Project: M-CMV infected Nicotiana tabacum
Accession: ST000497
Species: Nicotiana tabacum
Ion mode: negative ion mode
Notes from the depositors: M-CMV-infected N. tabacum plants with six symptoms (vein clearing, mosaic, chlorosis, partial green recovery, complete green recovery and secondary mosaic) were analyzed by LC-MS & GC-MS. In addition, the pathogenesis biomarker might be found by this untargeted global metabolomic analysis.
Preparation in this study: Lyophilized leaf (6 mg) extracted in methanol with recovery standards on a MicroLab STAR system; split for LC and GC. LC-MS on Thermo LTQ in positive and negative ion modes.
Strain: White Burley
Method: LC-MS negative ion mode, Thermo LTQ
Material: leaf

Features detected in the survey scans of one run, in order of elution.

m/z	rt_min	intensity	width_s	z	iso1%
307.1	2.58	8.5e2	5	-	-
467.2	2.59	6.2e3	3	1	43
686.4	2.59	7.0e2	3	-	-
499.3	2.60	2.4e3	4	1	39
86.3	2.60	1.8e3	6	-	-
238.9	2.60	1.2e3	6	-	-
315.0	2.60	1.2e3	5	-	-
403.1	2.60	1.5e3	4	-	-
233.0	2.60	1.2e3	7	-	-
405.1	2.61	3.6e3	2	1	20
520.9	2.61	8.5e2	2	-	-
277.2	2.62	8.3e2	8	-	-
314.8	2.62	7.0e2	2	-	-
222.7	2.63	4.1e3	17	-	-
667.2	2.63	8.9e2	3	-	-
387.2	2.63	8.6e2	4	-	-
567.3	2.63	8.1e2	3	-	-
272.6	2.63	8.0e2	3	-	-
347.2	2.63	7.7e2	2	-	-
439.0	2.63	6.8e2	2	-	-
371.1	2.64	4.8e3	2	1	22
518.5	2.64	9.3e2	2	-	-
553.4	2.64	9.2e2	6	-	-
459.4	2.64	6.9e2	6	-	-
252.1	2.64	9.1e2	2	-	-
474.2	2.64	7.6e2	13	-	-
366.4	2.64	7.2e2	4	-	-
519.6	2.64	6.7e2	3	-	-
191.0	2.65	3.7e3	3	-	-
375.1	2.65	1.1e3	2	-	-
578.3	2.65	7.0e2	3	-	-
354.8	2.66	4.7e3	1	-	-
192.2	2.66	1.9e3	4	-	-
311.1	2.66	1.9e3	2	1	27
335.2	2.66	1.3e3	3	-	-
259.1	2.66	1.3e3	3	-	-
526.3	2.66	1.0e3	4	-	-
523.3	2.66	9.8e2	3	-	-
409.3	2.66	9.2e2	6	-	-
301.2	2.67	1.2e3	3	-	-
435.2	2.67	1.1e3	3	1	43
358.3	2.67	1.1e3	4	-	-
472.9	2.67	7.1e2	10	-	-
365.1	2.68	2.7e3	2	-	-
243.1	2.68	2.4e3	2	-	-
481.2	2.68	1.3e3	3	1	31
272.9	2.68	7.4e2	8	-	-
467.2	2.69	2.2e3	3	-	-
563.3	2.69	7.5e2	5	-	-
222.9	2.69	2.7e3	3	-	-
341.1	2.69	2.0e3	2	-	-
431.3	2.69	1.5e3	3	-	-
418.4	2.69	9.1e2	8	-	-
258.3	2.69	8.4e2	6	-	-
432.5	2.69	7.5e2	4	-	-
639.2	2.69	7.3e2	7	-	-
465.3	2.70	9.1e2	4	-	-
235.1	2.71	3.5e3	2	-	-
305.3	2.71	1.4e3	2	-	-
357.1	2.71	1.1e3	10	-	-
385.2	2.71	7.6e2	2	-	-
306.6	2.71	7.3e2	7	-	-
518.2	2.71	6.9e2	4	-	-
415.2	2.72	1.8e3	3	-	-
271.1	2.72	1.6e3	2	-	-
619.0	2.72	1.4e3	1	-	-
315.1	2.72	8.7e2	12	-	-
458.3	2.73	8.8e2	3	-	-
475.3	2.73	8.6e2	2	-	-
460.4	2.73	7.5e2	14	-	-
345.2	2.73	1.4e3	3	-	-
301.0	2.73	1.0e3	2	-	-
495.2	2.73	9.4e2	2	-	-
461.4	2.73	8.2e2	9	-	-
367.2	2.74	3.2e3	6	1	32
365.2	2.74	1.4e3	2	-	-
281.2	2.74	1.3e3	6	-	-
316.3	2.74	1.3e3	2	-	-
937.4	2.74	6.9e2	1	-	-
111.1	2.75	3.2e3	26	-	-
160.3	2.75	2.9e3	6	-	-
341.1	2.75	1.4e3	2	-	-
359.2	2.75	1.1e3	2	-	-
526.4	2.75	7.3e2	5	-	-
243.1	2.76	2.9e3	2	-	-
389.2	2.76	2.9e3	2	-	-
471.1	2.76	1.2e3	3	-	-
417.3	2.76	1.1e3	3	-	-
517.0	2.76	1.0e3	8	-	-
403.2	2.76	1.0e3	7	1	43
489.3	2.76	9.9e2	3	-	-
98.1	2.77	3.5e3	35	-	-
254.5	2.77	3.1e3	38	-	-
258.6	2.77	1.0e3	3	-	-
244.3	2.77	9.4e2	3	-	-
272.5	2.77	8.7e2	2	-	-
110.1	2.77	8.5e2	45	-	-
757.5	2.77	7.7e2	4	-	-
238.0	2.77	7.5e2	2	-	-
388.4	2.77	7.1e2	6	-	-
